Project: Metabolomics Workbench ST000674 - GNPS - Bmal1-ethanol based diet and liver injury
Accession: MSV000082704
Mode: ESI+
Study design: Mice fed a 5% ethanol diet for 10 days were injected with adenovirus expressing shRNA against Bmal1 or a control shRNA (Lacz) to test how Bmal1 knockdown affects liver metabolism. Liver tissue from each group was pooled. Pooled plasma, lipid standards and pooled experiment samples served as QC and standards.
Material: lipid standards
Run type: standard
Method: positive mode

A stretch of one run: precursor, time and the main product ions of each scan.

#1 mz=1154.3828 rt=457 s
97.0786 0.025, 100.1114 0.084, 184.0739 0.045, 725.5199 0.157, 762.6033 0.808, 763.5782 0.098, 763.6170 0.077, 782.0535 0.014, 784.5856 0.786, 785.5704 0.043, 785.6033 0.078, 786.5795 0.014, 869.5906 0.060, 1019.2812 0.048, 1154.3954 1.000

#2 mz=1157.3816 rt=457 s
100.1123 0.014, 101.1081 0.017, 101.1135 0.010, 253.2514 0.010, 579.5209 0.035, 601.4896 0.041, 602.5164 0.020, 725.5283 0.017, 768.6153 0.114, 784.5878 0.678, 785.5615 0.011, 785.5917 0.060, 786.5854 0.029, 1157.3955 1.000

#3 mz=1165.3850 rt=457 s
579.5382 0.014, 601.5198 0.038, 725.5125 0.107, 784.5858 1.000, 785.5935 0.081, 1165.3789 0.685

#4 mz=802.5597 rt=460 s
164.9541 0.006, 445.2053 0.011, 492.3426 0.010, 492.3551 0.006, 532.2324 0.025, 579.5331 0.007, 622.5918 0.010, 667.4393 0.007, 715.4589 0.027, 742.5040 0.011, 743.4845 0.129, 749.4656 0.121, 767.4550 0.008, 767.4922 0.019, 771.5416 0.008, 784.5840 0.022, 784.6749 0.007, 802.5609 1.000

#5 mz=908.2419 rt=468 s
207.0329 0.009, 223.0648 0.016, 266.9977 0.029, 281.0515 0.052, 297.0833 0.021, 341.0180 0.061, 355.0710 0.190, 371.1019 0.209, 429.0901 0.105, 445.1219 0.147, 447.0971 0.010, 503.0980 0.006, 503.1120 0.010, 519.1446 0.017, 521.1107 0.006, 908.2429 1.000

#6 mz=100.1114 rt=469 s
53.0406 0.027, 53.0459 0.036, 55.0579 0.737, 58.0327 0.018, 58.0687 0.059, 59.0718 0.013, 59.0782 0.011, 83.0863 0.717, 100.1133 1.000

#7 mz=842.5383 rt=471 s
146.9809 0.011, 579.5159 0.007, 579.5366 0.021, 601.5142 0.055, 601.5424 0.006, 722.4775 0.011, 725.5084 0.107, 782.5029 0.009, 784.5840 0.449, 784.7651 0.006, 785.5838 0.007, 842.5403 1.000

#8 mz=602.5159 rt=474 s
88.0786 0.006, 88.1138 0.371, 133.0854 0.010, 212.1171 0.006, 221.1413 0.007, 384.3286 0.006, 385.3106 0.007, 415.2622 0.008, 416.2559 0.017, 417.2631 0.032, 441.3969 0.006, 515.3552 0.010, 525.2233 0.030, 537.2618 0.013, 555.2656 0.027, 584.2908 0.007, 585.4415 0.014, 602.5192 1.000

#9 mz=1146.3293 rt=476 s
221.0846 0.019, 223.0635 0.011, 266.9995 0.024, 281.0520 0.070, 297.0834 0.015, 341.0192 0.075, 355.0710 0.232, 371.1024 0.233, 415.0369 0.017, 429.0902 0.210, 445.1217 0.179, 503.1093 0.081, 519.1400 0.037, 577.1282 0.021, 651.1469 0.012, 1095.2593 0.018, 1111.2920 0.211, 1146.3270 1.000

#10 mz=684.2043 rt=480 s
73.0486 0.007, 147.0660 0.016, 207.0328 0.028, 221.0853 0.053, 266.9999 0.026, 281.0524 0.034, 295.1040 0.015, 324.9902 0.008, 341.0198 0.190, 355.0708 0.129, 400.9881 0.023, 415.0407 0.006, 429.0913 0.292, 445.1202 0.006, 475.0091 0.009, 489.0617 0.011, 684.2054 1.000

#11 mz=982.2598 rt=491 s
223.0655 0.011, 267.0003 0.025, 281.0521 0.054, 297.0831 0.019, 341.0190 0.064, 355.0711 0.177, 371.1024 0.196, 415.0392 0.006, 429.0896 0.089, 445.1214 0.139, 503.1062 0.020, 519.1398 0.030, 521.1256 0.006, 595.1349 0.008, 982.2612 1.000

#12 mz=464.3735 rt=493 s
57.0699 0.013, 74.0984 0.923, 88.1131 0.033, 102.1300 0.051, 132.1348 0.033, 147.0682 0.014, 171.1433 0.023, 321.1677 0.042, 342.0325 0.022, 343.0160 0.065, 391.1940 0.035, 423.3200 0.036, 429.0804 0.072, 431.0865 0.036, 447.1065 0.062, 447.1257 0.114, 447.3383 0.037, 464.3745 1.000

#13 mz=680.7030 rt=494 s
88.1127 0.026, 383.1350 0.025, 439.2068 0.041, 495.2686 0.178, 551.3323 0.234, 565.5131 0.022, 593.5881 0.020, 607.3929 0.326, 663.4531 1.000, 680.7055 0.200

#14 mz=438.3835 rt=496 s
87.0484 0.039, 88.1137 0.341, 89.0615 0.333, 133.0904 0.084, 149.0251 0.202, 150.0221 0.254, 239.1458 0.545, 253.1143 0.346, 253.1287 0.445, 256.9551 0.066, 354.1846 0.078, 393.2942 0.411, 421.3254 0.872, 421.3452 0.149, 421.3640 1.000

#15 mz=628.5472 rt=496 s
57.0741 0.010, 95.0855 0.012, 132.1399 0.014, 183.1761 0.024, 211.2081 0.021, 241.2191 0.019, 309.2733 0.105, 355.2844 0.183, 383.3193 0.347, 411.3507 0.512, 411.3867 0.015, 439.3748 0.030, 439.3920 0.050, 467.4128 0.325, 495.4365 0.100, 523.4708 0.030, 523.4935 0.033, 628.5563 1.000

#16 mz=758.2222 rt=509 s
147.0657 0.020, 207.0326 0.018, 221.0845 0.039, 266.9996 0.010, 281.0519 0.193, 295.1045 0.010, 326.9676 0.016, 341.0190 0.089, 355.0704 0.061, 415.0374 0.062, 429.0900 0.096, 475.0030 0.005, 503.1076 0.148, 741.1960 0.006, 758.2234 1.000

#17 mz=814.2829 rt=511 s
74.0998 0.190, 184.0668 0.025, 745.5100 0.092, 747.4927 0.061, 761.3752 0.041, 763.4887 0.041, 763.5184 0.031, 779.5237 0.031, 779.5596 0.078, 814.2849 1.000

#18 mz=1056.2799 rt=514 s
223.0643 0.009, 266.9988 0.015, 281.0522 0.035, 297.0836 0.010, 341.0169 0.045, 355.0697 0.139, 371.1016 0.172, 415.0397 0.007, 429.0890 0.077, 445.1193 0.116, 503.1087 0.019, 519.1400 0.023, 1056.2765 1.000

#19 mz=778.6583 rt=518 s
193.0167 0.034, 209.0119 0.022, 221.0481 0.180, 237.0429 0.038, 461.2935 0.062, 473.3296 0.302, 479.3033 0.016, 489.3261 0.042, 491.3416 0.040, 579.5376 0.044, 713.5710 0.035, 718.4681 0.010, 725.6141 0.109, 731.5877 0.029, 743.6247 1.000, 760.6497 0.038, 761.6384 0.130, 778.6608 0.917

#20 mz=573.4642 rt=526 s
59.0627 0.260, 253.9835 0.012, 261.1104 0.020, 462.0304 0.016, 513.1743 0.077, 556.3432 0.017, 573.4670 1.000

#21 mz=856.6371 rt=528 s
521.2617 0.073, 537.2585 0.011, 745.4904 0.018, 745.5195 0.013, 761.2205 0.011, 761.5068 1.000, 763.5367 0.011, 773.5391 0.588, 779.5444 0.015, 779.5759 0.011, 791.5551 0.838, 803.5750 0.030, 809.5796 0.015, 820.4462 0.019, 821.5948 0.286, 838.6232 0.026, 856.6415 0.889

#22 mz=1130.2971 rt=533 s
223.0635 0.005, 266.9990 0.013, 281.0509 0.030, 297.0830 0.008, 341.0184 0.034, 355.0708 0.109, 371.1019 0.156, 415.0395 0.005, 429.0897 0.075, 445.1201 0.110, 503.1091 0.016, 519.1389 0.022, 593.1575 0.005, 1130.2982 1.000

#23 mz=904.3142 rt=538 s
88.1143 0.314, 89.1157 0.014, 89.1197 0.013, 135.1242 0.008, 563.0858 0.008, 603.5436 0.033, 604.5344 0.065, 605.4738 0.119, 631.5024 0.071, 774.2169 0.009, 784.5623 0.019, 784.5928 0.037, 844.5964 0.010, 868.3510 0.029, 887.7301 0.059, 887.8135 0.020, 904.3196 1.000

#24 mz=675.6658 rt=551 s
281.2849 0.013, 360.3526 0.327, 638.5823 0.012, 640.6283 1.000, 658.6406 0.047, 675.6660 0.104

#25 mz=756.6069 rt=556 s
337.2432 0.211, 360.3535 0.008, 397.2954 0.020, 416.3137 0.015, 636.5226 0.013, 696.5893 0.329, 756.6073 1.000

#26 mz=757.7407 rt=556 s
83.0876 0.016, 100.1133 0.228, 336.1641 0.005, 337.2424 0.124, 338.2424 0.100, 398.2924 0.005, 417.3103 0.007, 633.5733 0.007, 637.5247 0.005, 637.5425 0.007, 696.5685 0.020, 696.5942 0.013, 697.5880 0.258, 699.5850 0.006, 757.7449 1.000

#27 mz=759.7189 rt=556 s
60.0515 0.042, 100.1139 0.513, 101.1174 0.162, 102.0933 0.319, 102.1282 0.955, 103.1240 0.044, 184.0764 0.073, 337.2428 0.895, 360.3555 0.062, 640.6303 0.690, 640.6486 0.164, 658.6390 0.111, 696.5844 1.000, 696.6160 0.048, 699.4861 0.057, 699.5778 0.143, 699.6041 0.048

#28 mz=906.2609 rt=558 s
147.0644 0.006, 207.0334 0.010, 221.0854 0.033, 266.9986 0.010, 281.0518 0.042, 295.1055 0.013, 341.0179 0.052, 355.0721 0.129, 369.1234 0.005, 400.9869 0.008, 415.0377 0.011, 429.0907 0.191, 489.0573 0.007, 503.1108 0.019, 651.1391 0.007, 889.2362 0.013, 906.2616 1.000

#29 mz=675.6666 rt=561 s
360.3536 0.156, 640.6303 1.000, 658.6401 0.020, 675.6664 0.103

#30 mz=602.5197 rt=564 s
88.0734 0.005, 88.1137 0.363, 177.1097 0.009, 272.9420 0.006, 415.2605 0.005, 416.2592 0.036, 417.2583 0.042, 525.2096 0.030, 525.2410 0.006, 537.2350 0.006, 537.2596 0.015, 555.2603 0.012, 557.4738 0.006, 567.3604 0.006, 584.5616 0.006, 585.4485 0.021, 585.5722 0.014, 602.5167 1.000

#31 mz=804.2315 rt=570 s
207.0323 0.066, 223.0640 0.141, 266.9998 0.096, 281.0514 0.334, 297.0835 0.123, 341.0196 0.189, 355.0703 0.647, 371.1024 0.559, 429.0892 0.286, 445.1194 0.257, 498.6776 0.089, 499.6832 1.000, 500.6887 0.871, 501.6961 0.498, 611.8820 0.771, 612.8879 0.409, 613.8943 0.122, 804.2396 0.685

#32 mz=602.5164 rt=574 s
88.0790 0.010, 88.1133 0.601, 178.1153 0.008, 272.9442 0.006, 415.2441 0.010, 416.2568 0.025, 417.2568 0.028, 417.2694 0.008, 525.2126 0.032, 525.2330 0.009, 537.2621 0.021, 555.2694 0.011, 602.5190 1.000

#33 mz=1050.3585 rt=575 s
88.0795 0.007, 88.1135 0.291, 845.1713 0.010, 937.5744 0.031, 953.8781 0.014, 967.6414 0.014, 990.3135 0.007, 997.6514 0.014, 997.6925 0.011, 999.8083 0.025, 1014.3808 0.014, 1050.3628 1.000

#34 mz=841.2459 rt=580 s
207.0273 0.138, 221.0845 0.174, 223.0622 0.170, 267.0012 0.157, 281.0511 0.347, 297.0839 0.140, 341.0170 0.255, 347.3159 0.067, 355.0711 0.791, 371.0991 0.866, 429.0898 0.422, 445.1210 0.398, 503.1097 0.135, 737.4299 0.114, 764.5084 0.116, 775.5484 0.125, 776.5550 0.084, 841.2469 1.000

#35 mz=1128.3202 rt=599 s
147.0657 0.006, 207.0323 0.010, 221.0849 0.038, 266.9994 0.006, 281.0521 0.052, 295.1044 0.020, 341.0193 0.030, 355.0714 0.130, 369.1226 0.015, 415.0369 0.015, 429.0904 0.144, 489.0576 0.005, 503.1084 0.054, 577.1277 0.017, 651.1479 0.009, 1095.2617 0.006, 1111.2936 0.042, 1128.3179 1.000

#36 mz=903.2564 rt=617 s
596.8584 0.027, 597.8649 0.553, 598.8696 1.000, 599.8709 0.054, 612.8871 0.018, 613.8935 0.247, 614.8975 0.539, 615.9017 0.022, 903.2464 0.188

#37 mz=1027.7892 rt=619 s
223.0636 0.043, 267.9915 0.033, 281.0511 0.093, 341.0231 0.059, 342.0282 0.029, 355.0688 0.262, 356.0723 0.123, 371.1004 0.211, 372.1008 0.063, 373.1044 0.048, 429.0857 0.113, 430.0912 0.050, 431.0846 0.042, 445.1189 0.146, 446.1236 0.074, 967.6015 0.039, 1010.7453 0.037, 1027.7928 1.000

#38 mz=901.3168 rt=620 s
595.8538 0.020, 596.8602 0.330, 597.8624 0.154, 598.8634 0.018, 601.5209 0.043, 602.5205 0.049, 603.5276 0.013, 603.5462 0.009, 604.5482 0.017, 611.8822 0.007, 612.8841 0.203, 613.8928 0.369, 614.8896 0.011, 614.9139 0.011, 901.3193 1.000

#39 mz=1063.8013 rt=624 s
221.0893 0.108, 281.0541 0.174, 341.0176 0.285, 355.0658 0.491, 356.0776 0.232, 371.1013 0.451, 429.0897 0.385, 430.0893 0.155, 445.1193 0.306, 918.2808 0.556, 920.3007 0.146, 921.2986 0.147, 922.2791 0.169, 922.3144 0.139, 924.3096 0.176, 1004.2537 0.184, 1004.2974 0.260, 1063.8040 1.000

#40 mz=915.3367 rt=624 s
608.8620 0.007, 609.8690 0.104, 610.8734 0.659, 611.8801 0.698, 612.8860 0.537, 613.8932 0.243, 614.8962 0.044, 912.4108 0.012, 915.3333 1.000

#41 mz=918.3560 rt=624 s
611.8858 0.038, 612.8865 0.315, 613.8919 1.000, 614.8993 0.376, 615.8982 0.030, 915.4156 0.015, 918.3514 0.998

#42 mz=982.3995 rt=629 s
88.1133 0.131, 221.0825 0.016, 281.0517 0.027, 283.0508 0.014, 341.0162 0.021, 355.0685 0.026, 356.0754 0.015, 357.0617 0.019, 429.0954 0.035, 430.0938 0.027, 431.0922 0.021, 503.1137 0.017, 505.1161 0.022, 922.3030 0.163, 922.3693 0.015, 923.3176 0.121, 924.3177 0.341, 982.3952 1.000

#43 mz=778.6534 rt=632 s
116.1428 0.052, 193.0184 0.041, 209.0119 0.038, 221.0486 0.207, 237.0434 0.048, 461.2924 0.074, 473.3319 0.234, 489.3324 0.040, 491.3428 0.040, 579.5361 0.024, 713.5643 0.027, 725.6177 0.103, 731.5754 0.045, 743.6246 1.000, 760.6342 0.039, 761.6306 0.068, 761.6566 0.029, 778.6605 0.696

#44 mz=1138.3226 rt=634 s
207.0332 0.024, 266.9974 0.052, 281.0495 0.058, 282.0536 0.026, 341.0203 0.072, 342.0137 0.025, 355.0727 0.204, 356.0714 0.049, 357.0706 0.035, 371.1044 0.234, 372.1020 0.060, 429.0883 0.127, 430.0911 0.036, 445.1231 0.168, 446.1384 0.032, 447.1134 0.028, 503.1177 0.034, 1138.3274 1.000

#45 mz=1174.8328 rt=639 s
207.0275 0.017, 267.0022 0.024, 281.0520 0.069, 297.0820 0.029, 341.0192 0.065, 355.0694 0.213, 356.0667 0.058, 371.1019 0.210, 372.0971 0.033, 429.0900 0.124, 445.1168 0.098, 446.1225 0.063, 503.1035 0.050, 504.1101 0.017, 1091.7975 0.034, 1123.7452 0.040, 1139.8370 0.023, 1174.8317 1.000

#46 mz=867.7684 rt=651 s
253.2532 0.029, 254.2569 0.014, 578.6836 0.013, 579.5344 0.707, 580.5380 1.000, 865.0386 0.014

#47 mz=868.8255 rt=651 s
253.2529 0.019, 254.2563 0.016, 579.5358 0.449, 580.5381 0.965, 581.5408 1.000, 866.0444 0.013, 868.8240 0.833

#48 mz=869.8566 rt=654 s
579.5369 0.110, 580.5411 0.521, 581.5438 1.000, 582.5471 0.801

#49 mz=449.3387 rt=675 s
59.0635 0.522, 88.1156 0.018, 389.0233 0.018, 449.3422 1.000

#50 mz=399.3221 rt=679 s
59.0638 0.029, 88.1136 0.098, 98.9761 0.020, 102.1289 0.029, 173.0949 0.053, 199.0742 0.095, 237.0072 0.021, 256.9642 0.111, 279.0611 0.054, 279.0884 0.034, 299.1652 0.158, 317.2053 0.027, 338.9672 0.386, 339.0042 0.019, 339.1458 0.025, 339.1640 0.012, 381.3185 0.208, 399.3241 1.000

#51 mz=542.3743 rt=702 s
196.9736 0.051, 206.9959 0.046, 212.9656 0.030, 222.9930 0.115, 225.0071 0.520, 235.0256 0.132, 237.0444 0.049, 253.0378 0.184, 477.2862 0.030, 477.3063 0.045, 483.2968 0.040, 495.2916 0.040, 495.3096 0.060, 507.3362 1.000, 524.3621 0.083, 525.3455 0.166, 525.3644 0.031, 542.3737 0.875

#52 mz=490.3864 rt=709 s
55.0569 0.010, 83.0850 0.040, 83.0951 0.012, 88.1133 0.147, 100.1129 0.489, 102.1313 0.027, 149.0247 0.030, 455.3246 0.038, 455.3451 0.009, 473.2906 0.024, 490.3901 1.000

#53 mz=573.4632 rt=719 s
59.0633 0.189, 573.4688 1.000

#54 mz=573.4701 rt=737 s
59.0634 0.227, 513.1904 0.020, 513.2239 0.033, 573.4659 1.000

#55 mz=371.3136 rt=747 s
59.0638 1.000, 80.9483 0.027, 88.1148 0.369, 102.1280 0.115, 111.0439 0.096, 116.1430 0.049, 123.0794 0.050, 129.0559 0.369, 132.1390 0.017, 147.0646 0.073, 161.0230 0.096, 233.0564 0.023, 233.0647 0.150, 250.9771 0.096, 251.0151 0.096, 266.9978 0.049, 310.9477 0.053, 311.0435 0.213

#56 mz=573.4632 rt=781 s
59.0640 0.208, 88.1111 0.006, 573.4681 1.000

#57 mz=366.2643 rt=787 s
88.1137 0.596, 201.0462 0.104, 223.1099 0.010, 263.0184 0.016, 279.0944 1.000, 279.1866 0.014, 314.9227 0.016, 331.2480 0.026, 331.9519 0.013, 349.2963 0.019, 366.2688 0.159

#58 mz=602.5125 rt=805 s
88.0753 0.007, 88.1136 0.571, 89.0618 0.018, 133.0863 0.014, 177.1115 0.009, 415.2563 0.025, 416.2618 0.037, 417.2624 0.055, 525.2161 0.027, 525.2342 0.010, 537.2606 0.023, 555.2670 0.016, 585.4464 0.007, 602.5169 1.000

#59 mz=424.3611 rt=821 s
57.0742 0.015, 88.1149 0.065, 89.0615 0.143, 102.1273 0.014, 133.0859 0.175, 149.0239 0.019, 151.0903 0.014, 177.1120 0.039, 195.1224 0.032, 221.1407 0.010, 239.1496 0.981, 339.1491 0.017, 407.3394 0.449, 424.3647 1.000

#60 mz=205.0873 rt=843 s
78.9535 0.074, 84.9967 0.077, 85.9476 0.019, 86.9487 0.078, 103.0087 0.127, 112.9665 0.044, 122.9412 0.139, 127.9563 0.552, 128.9566 0.348, 146.9068 0.017, 163.9669 0.277, 169.9663 1.000, 170.0900 0.073, 170.9684 0.583, 186.9945 0.610, 187.9911 0.421, 205.0868 0.260

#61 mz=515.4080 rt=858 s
55.0203 0.040, 88.1140 0.207, 89.0033 0.020, 102.1283 0.054, 125.1048 0.036, 125.1137 0.036, 143.0161 0.477, 161.0238 0.014, 329.2163 0.410, 413.2574 0.066, 413.2790 0.044, 414.2709 0.110, 437.2236 0.349, 455.2254 1.000

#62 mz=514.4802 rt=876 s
88.1140 0.418, 89.0615 0.160, 102.1286 0.059, 116.1449 0.170, 133.0879 0.020, 327.1987 0.159, 328.2015 0.286, 329.2055 0.499, 413.2664 1.000, 497.4081 0.078, 514.4819 0.584

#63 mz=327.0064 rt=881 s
77.0422 0.011, 80.9485 0.023, 80.9778 0.059, 88.1117 0.018, 98.9853 1.000, 99.0133 0.013, 152.0629 0.108, 153.0693 0.125, 168.0589 0.080, 174.9915 0.671, 215.0250 0.072, 224.9810 0.107, 233.0373 0.074, 251.0002 0.495, 251.0450 0.015, 266.9116 0.143, 266.9864 0.319, 327.0081 0.853

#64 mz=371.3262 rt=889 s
59.0634 1.000, 74.0985 0.050, 88.1133 0.385, 89.1166 0.033, 101.0592 0.047, 102.1289 0.184, 111.0432 0.130, 129.0559 0.366, 147.0667 0.142, 161.0253 0.045, 163.0354 0.060, 233.0619 0.152, 250.9729 0.037, 251.0098 0.056, 266.9837 0.057, 284.1707 0.138, 311.0327 0.041, 354.3700 0.110

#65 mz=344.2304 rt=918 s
88.1131 0.047, 89.0591 0.014, 98.9850 0.196, 133.0880 0.020, 152.0628 0.029, 153.0702 0.024, 174.9921 0.146, 179.9954 0.017, 215.0257 0.062, 228.0932 0.016, 233.0387 0.031, 251.0001 0.178, 251.0468 0.035, 283.9626 0.014, 327.0081 0.389, 327.0786 1.000, 327.2031 0.119, 344.2299 0.132

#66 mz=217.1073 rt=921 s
54.9884 0.047, 56.9672 0.025, 97.9951 0.046, 98.9760 0.917, 115.9629 0.093, 116.1443 0.032, 133.9741 0.035, 155.0702 0.017, 156.9344 0.042, 157.0177 0.179, 158.0125 0.506, 158.9972 0.038, 175.9849 0.102, 217.1033 1.000

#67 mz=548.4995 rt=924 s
88.1140 0.035, 102.1283 0.015, 107.0500 0.217, 121.0654 0.013, 149.0600 0.430, 163.1115 0.062, 167.0720 0.219, 205.1190 0.050, 219.1732 0.036, 419.3535 0.908, 475.4138 1.000, 531.4131 0.035, 531.4803 0.145, 548.5056 0.825

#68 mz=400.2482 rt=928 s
59.0607 0.013, 74.0978 0.071, 88.1134 1.000, 102.1294 0.023, 271.1613 0.040, 338.9672 0.015, 339.9694 0.066, 341.0845 0.012, 383.2800 0.025, 400.2481 0.466

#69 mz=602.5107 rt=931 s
88.0773 0.006, 88.1134 0.457, 89.0592 0.007, 133.0851 0.010, 416.2572 0.043, 417.2631 0.060, 525.2238 0.047, 537.2500 0.005, 585.4507 0.011, 602.5121 1.000

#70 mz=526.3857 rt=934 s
87.0484 0.058, 89.0614 0.054, 103.0410 0.136, 131.0742 0.047, 133.0868 0.214, 177.1093 0.096, 207.1280 0.059, 235.1186 0.079, 295.1732 0.089, 323.1721 0.074, 341.1797 1.000, 509.3586 0.047, 509.4000 0.047

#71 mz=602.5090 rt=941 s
88.1137 0.399, 89.0595 0.012, 133.0884 0.015, 134.0919 0.006, 177.1073 0.011, 178.1180 0.005, 372.2317 0.006, 414.2722 0.008, 415.2466 0.022, 416.2610 0.023, 417.2625 0.053, 469.3691 0.006, 525.2144 0.039, 537.2635 0.024, 555.2618 0.026, 567.3151 0.009, 585.4355 0.030, 602.5087 1.000

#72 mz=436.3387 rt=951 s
88.1128 0.083, 102.1298 0.079, 149.0232 0.667, 167.0353 0.064, 186.1075 0.077, 213.9408 0.083, 256.9673 0.085, 261.1503 0.080, 271.9764 0.240, 279.1537 0.178, 315.9193 0.076, 316.0133 0.101, 332.0246 0.181, 348.0268 0.079, 391.2865 0.491, 419.3040 0.087, 419.3218 0.116, 436.3423 1.000

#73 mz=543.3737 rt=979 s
88.1131 0.065, 196.9731 0.024, 208.0044 0.050, 222.9927 0.065, 223.9935 0.020, 225.0055 0.156, 226.0081 0.235, 235.0270 0.120, 236.0234 0.107, 253.0383 0.097, 508.3377 1.000, 526.3514 0.110, 543.3761 0.953

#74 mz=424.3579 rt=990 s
88.1141 0.059, 89.0612 0.132, 133.0866 0.172, 149.0232 0.026, 177.1104 0.067, 195.1227 0.027, 221.1463 0.014, 239.1492 1.000, 259.9692 0.019, 339.1595 0.044, 389.2794 0.014, 407.3379 0.417
